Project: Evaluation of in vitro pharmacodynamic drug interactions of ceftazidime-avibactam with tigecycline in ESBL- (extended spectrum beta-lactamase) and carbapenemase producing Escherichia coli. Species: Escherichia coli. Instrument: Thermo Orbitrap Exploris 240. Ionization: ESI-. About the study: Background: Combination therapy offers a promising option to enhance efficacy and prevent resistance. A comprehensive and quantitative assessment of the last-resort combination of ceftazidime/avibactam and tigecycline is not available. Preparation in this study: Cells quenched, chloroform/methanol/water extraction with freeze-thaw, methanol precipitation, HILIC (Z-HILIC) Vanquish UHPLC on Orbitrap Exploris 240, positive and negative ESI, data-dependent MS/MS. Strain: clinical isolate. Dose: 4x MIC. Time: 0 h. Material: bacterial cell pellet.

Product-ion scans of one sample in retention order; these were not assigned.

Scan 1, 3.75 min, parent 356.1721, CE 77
121.8633 100; 225.1576 80; 226.8460 96; 317.4782 95

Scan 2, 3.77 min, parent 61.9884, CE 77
45.9935 8; 61.9885 100

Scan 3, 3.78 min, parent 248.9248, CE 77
104.0098 11; 122.9758 10; 151.0263 100; 205.9200 13; 248.9251 17

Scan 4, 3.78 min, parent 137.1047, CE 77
94.9811 18; 99.9257 22; 137.1047 100

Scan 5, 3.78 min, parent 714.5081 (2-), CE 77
168.8975 2; 196.0387 4; 253.1829 3; 253.2174 100; 255.2335 2; 279.2326 3; 281.2489 64; 281.2889 2; 338.6279 2; 498.8836 2

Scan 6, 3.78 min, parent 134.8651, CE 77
63.9732 3; 76.8907 3; 99.9257 12; 134.8655 100

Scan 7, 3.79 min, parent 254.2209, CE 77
72.5660 22; 119.0223 20; 196.0301 18; 254.2216 100

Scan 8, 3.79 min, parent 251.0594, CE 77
109.9342 54; 142.0359 16; 150.0185 100; 151.0263 99; 179.9522 18; 206.9619 21; 212.9366 12; 232.9416 37

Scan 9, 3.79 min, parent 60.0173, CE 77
59.9855 1; 60.0173 100

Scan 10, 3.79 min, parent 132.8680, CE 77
65.0147 4; 98.0938 3; 132.8680 100

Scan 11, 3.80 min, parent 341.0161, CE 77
84.8929 7; 108.0201 11; 151.0265 100; 232.7495 7

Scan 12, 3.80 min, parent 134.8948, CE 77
78.0229 3; 99.9186 3; 99.9264 11; 134.8949 100

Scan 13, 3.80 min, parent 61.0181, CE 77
61.0182 100

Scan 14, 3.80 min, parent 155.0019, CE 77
63.3719 88; 80.1087 87; 83.5708 80; 96.6977 81; 110.7761 84; 142.1247 100

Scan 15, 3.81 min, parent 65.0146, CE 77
64.0070 3; 65.0146 100

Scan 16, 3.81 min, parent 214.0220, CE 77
56.0999 92; 183.4119 100

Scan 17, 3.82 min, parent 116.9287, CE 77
59.0140 3; 73.0298 3; 99.9259 33; 116.9287 100

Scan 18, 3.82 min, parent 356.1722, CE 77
51.2497 86; 51.5554 72; 59.4221 88; 61.9887 100; 62.5881 79; 65.7795 74

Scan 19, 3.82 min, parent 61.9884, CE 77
45.9935 8; 61.9885 100

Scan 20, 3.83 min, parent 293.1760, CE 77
71.0139 4; 96.9606 3; 148.0539 3; 192.1164 9; 193.1596 2; 220.1471 56; 221.1549 100; 221.1826 4; 236.1057 57; 236.1342 4

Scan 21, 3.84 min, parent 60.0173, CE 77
59.9856 1; 60.0173 100

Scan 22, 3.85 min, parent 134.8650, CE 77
43.5636 3; 48.6980 3; 52.8099 3; 78.5358 3; 94.3381 3; 99.9260 9; 134.8656 100

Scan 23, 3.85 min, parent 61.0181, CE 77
61.0182 100

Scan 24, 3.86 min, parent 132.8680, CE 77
65.0149 4; 65.9348 2; 71.9903 3; 132.8681 100

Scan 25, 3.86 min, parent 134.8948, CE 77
65.9991 3; 99.9259 14; 130.0696 3; 134.8948 100

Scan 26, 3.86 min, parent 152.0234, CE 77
41.9986 77; 43.0020 25; 65.9987 13; 108.0206 28; 109.0162 17; 109.0245 100

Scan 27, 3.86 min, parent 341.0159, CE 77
66.8975 12; 90.0927 10; 151.0262 100; 285.2107 10

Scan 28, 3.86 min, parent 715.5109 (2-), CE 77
253.2177 100; 254.2211 67; 255.2331 7; 281.2494 66; 282.2526 52; 690.1914 6; 809.0056 7

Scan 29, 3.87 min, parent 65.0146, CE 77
54.9683 2; 65.0147 100

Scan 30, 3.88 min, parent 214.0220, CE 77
58.1304 100; 107.6971 93; 108.3647 90; 178.5521 88

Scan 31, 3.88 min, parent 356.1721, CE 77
65.0648 92; 129.1057 87; 225.5574 100; 290.5912 95

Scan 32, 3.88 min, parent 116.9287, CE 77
59.0140 6; 90.0104 3; 99.9258 38; 116.9287 100

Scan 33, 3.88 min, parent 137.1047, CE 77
80.9657 9; 99.9260 11; 137.1046 100

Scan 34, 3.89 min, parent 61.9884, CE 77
45.9935 6; 61.9885 100

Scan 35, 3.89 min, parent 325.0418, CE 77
57.9454 4; 79.9574 7; 92.9396 4; 108.0205 8; 123.8299 4; 151.0264 100; 155.9839 4; 213.1727 4

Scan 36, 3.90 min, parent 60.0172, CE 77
59.9854 1; 60.0173 100

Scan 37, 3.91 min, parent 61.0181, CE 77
61.0182 100

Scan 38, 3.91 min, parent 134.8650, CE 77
71.4935 2; 82.1624 2; 99.9262 6; 100.3186 1; 134.8656 100

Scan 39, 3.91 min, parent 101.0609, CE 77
44.1584 10; 101.0608 100

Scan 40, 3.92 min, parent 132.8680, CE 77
65.0146 3; 106.0412 3; 132.8681 100

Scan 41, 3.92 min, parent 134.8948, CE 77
56.6032 5; 76.1173 4; 84.7105 4; 99.9260 15; 134.8948 100

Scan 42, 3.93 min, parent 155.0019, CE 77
45.4286 93; 45.5073 100; 48.4352 91; 99.0265 88

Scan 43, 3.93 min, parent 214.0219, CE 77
67.4446 94; 85.1751 100; 87.9539 100

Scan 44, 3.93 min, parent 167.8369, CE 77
43.8641 16; 57.8426 18; 58.4063 20; 65.2632 16; 68.2129 16; 132.8679 100; 138.0687 17; 145.6771 17; 167.8374 23

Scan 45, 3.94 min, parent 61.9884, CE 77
45.9935 6; 61.9885 100

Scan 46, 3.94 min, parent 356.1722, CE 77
61.9884 100; 68.2772 62; 183.2564 75; 186.6192 67; 263.6137 68; 277.3648 72; 332.1560 73

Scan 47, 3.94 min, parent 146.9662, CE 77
61.9885 100; 62.9213 5; 71.0505 14

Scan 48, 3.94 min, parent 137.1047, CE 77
71.0524 6; 99.9262 7; 137.1047 100

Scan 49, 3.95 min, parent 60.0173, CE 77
60.0173 100

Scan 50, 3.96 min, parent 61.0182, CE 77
61.0182 100

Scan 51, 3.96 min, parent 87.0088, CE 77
59.0231 49; 87.0093 100

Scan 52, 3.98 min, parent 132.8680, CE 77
42.2120 2; 65.0147 3; 71.4827 2; 76.6468 2; 86.5854 2; 132.8681 100

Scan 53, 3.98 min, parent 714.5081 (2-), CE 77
159.5715 2; 196.0385 4; 223.6681 2; 253.1835 4; 253.2174 100; 279.2343 3; 281.2485 60; 478.2930 4; 1260.9275 2

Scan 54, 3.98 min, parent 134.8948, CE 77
52.0210 4; 99.9260 14; 134.8947 100

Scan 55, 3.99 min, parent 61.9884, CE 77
45.9935 7; 61.9885 100

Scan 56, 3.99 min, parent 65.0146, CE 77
64.0068 3; 65.0146 100

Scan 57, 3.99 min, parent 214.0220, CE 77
77.9707 69; 80.5451 69; 95.0534 100; 132.4877 81; 194.8135 87

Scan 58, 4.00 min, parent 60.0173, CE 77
60.0173 100

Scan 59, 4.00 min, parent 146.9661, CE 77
41.0147 3; 45.9937 4; 61.9885 100; 79.9661 2

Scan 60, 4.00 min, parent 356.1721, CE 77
73.3072 86; 84.5943 96; 86.8019 100; 135.4185 87; 156.4233 98; 323.1220 96; 337.0569 89

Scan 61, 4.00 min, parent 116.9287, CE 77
59.0139 11; 99.9261 39; 116.9288 100

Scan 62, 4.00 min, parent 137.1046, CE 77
41.9202 4; 59.0144 4; 99.9262 7; 137.1046 100

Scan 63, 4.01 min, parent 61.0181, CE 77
61.0181 100

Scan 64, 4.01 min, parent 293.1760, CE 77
71.0139 3; 96.9603 3; 148.0531 4; 192.1165 9; 220.1472 61; 221.1549 100; 221.1825 5; 236.1056 55; 274.8812 8

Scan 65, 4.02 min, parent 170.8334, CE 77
145.0217 67; 170.8342 100

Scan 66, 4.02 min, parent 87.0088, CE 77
46.2941 17; 87.0089 100

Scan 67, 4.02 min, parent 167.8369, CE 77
40.7429 9; 41.2588 11; 50.8614 10; 56.0933 9; 76.4203 10; 77.2828 9; 93.1134 11; 131.7929 10; 132.8682 100; 163.7806 9

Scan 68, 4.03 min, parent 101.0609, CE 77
97.0817 10; 101.0610 100

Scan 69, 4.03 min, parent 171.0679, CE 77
108.1239 95; 171.0674 100

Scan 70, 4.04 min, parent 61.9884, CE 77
45.9935 7; 61.9885 100

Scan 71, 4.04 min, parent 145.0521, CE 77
118.0416 100; 145.0524 81

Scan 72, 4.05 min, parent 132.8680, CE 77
65.0147 7; 86.1115 2; 106.0416 3; 132.8681 100

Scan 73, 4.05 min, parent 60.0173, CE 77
59.0140 1; 59.9855 1; 60.0173 100

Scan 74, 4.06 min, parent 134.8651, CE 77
60.0459 3; 99.9258 7; 134.8656 100

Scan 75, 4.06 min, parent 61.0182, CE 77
61.0182 100

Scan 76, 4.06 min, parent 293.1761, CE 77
71.0141 4; 96.9604 5; 192.1163 5; 193.1601 2; 220.1469 49; 221.1547 100; 221.1825 4; 236.1057 57; 274.8816 5; 293.1796 5

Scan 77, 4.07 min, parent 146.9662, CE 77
41.0145 3; 45.9935 5; 61.9885 100; 71.0504 5; 95.0075 3; 104.0309 2; 129.9153 2; 142.8298 2

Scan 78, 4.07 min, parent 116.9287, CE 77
45.4335 3; 52.6331 3; 55.4489 3; 59.0139 5; 59.6205 3; 66.1306 2; 79.4781 3; 99.9260 29; 111.8276 3; 116.9288 100

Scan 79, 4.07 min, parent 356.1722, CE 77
67.0613 97; 101.0820 100; 116.9358 95; 200.8202 93

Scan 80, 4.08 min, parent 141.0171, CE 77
46.0577 1; 59.0139 100; 74.0556 1; 105.0201 1

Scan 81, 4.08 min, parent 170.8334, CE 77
46.0151 38; 54.9508 35; 170.8338 100

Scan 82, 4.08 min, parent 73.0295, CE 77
54.0370 2; 73.0296 100

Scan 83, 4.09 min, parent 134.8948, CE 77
51.2117 4; 52.5036 4; 94.4604 4; 99.9264 14; 109.1541 4; 118.6184 4; 134.8949 100

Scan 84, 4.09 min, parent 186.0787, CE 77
45.0971 96; 48.3463 96; 50.3178 100; 77.6076 88; 145.3530 96; 165.1348 88

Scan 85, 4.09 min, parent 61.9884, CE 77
45.9935 7; 61.9885 100

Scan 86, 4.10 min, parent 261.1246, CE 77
55.0370 33; 91.0555 56; 113.0722 100; 200.8797 34; 229.9269 35; 261.1265 78

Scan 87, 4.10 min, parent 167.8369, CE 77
40.9735 12; 42.4642 13; 132.8681 100

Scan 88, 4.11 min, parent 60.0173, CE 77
60.0173 100

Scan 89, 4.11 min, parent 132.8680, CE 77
51.9775 2; 65.0147 6; 116.9606 2; 131.0768 2; 132.8681 100

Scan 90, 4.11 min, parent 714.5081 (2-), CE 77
150.2066 2; 196.0378 2; 253.1832 3; 253.2174 100; 262.1762 2; 279.2323 3; 281.2486 66; 390.4258 2; 1276.5074 3

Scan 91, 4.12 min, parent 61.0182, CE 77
61.0182 100

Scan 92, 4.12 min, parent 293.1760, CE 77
71.0140 5; 96.9604 5; 192.1165 6; 218.0958 2; 220.1471 48; 221.1549 100; 221.1825 4; 236.1057 52; 274.8816 7; 293.1800 3

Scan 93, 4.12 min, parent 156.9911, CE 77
41.0685 9; 59.0138 100; 92.0842 10

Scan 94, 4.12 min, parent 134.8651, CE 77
50.6742 3; 61.2353 3; 85.2982 3; 99.9261 15; 134.8657 100

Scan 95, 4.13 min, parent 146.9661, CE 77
45.9936 6; 61.9885 100; 71.0506 4

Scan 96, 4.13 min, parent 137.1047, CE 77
56.6689 3; 87.1734 3; 137.1048 100

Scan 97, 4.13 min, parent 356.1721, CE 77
58.9242 76; 61.9885 98; 94.9555 100; 193.2464 98; 285.1376 94

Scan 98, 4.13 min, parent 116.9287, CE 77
59.0140 4; 68.5159 3; 88.5545 3; 99.9260 30; 116.9288 100

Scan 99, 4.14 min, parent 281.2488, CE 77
267.9050 4; 281.2486 100

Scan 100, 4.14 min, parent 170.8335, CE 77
54.1476 24; 57.2703 23; 95.1890 26; 170.8334 100
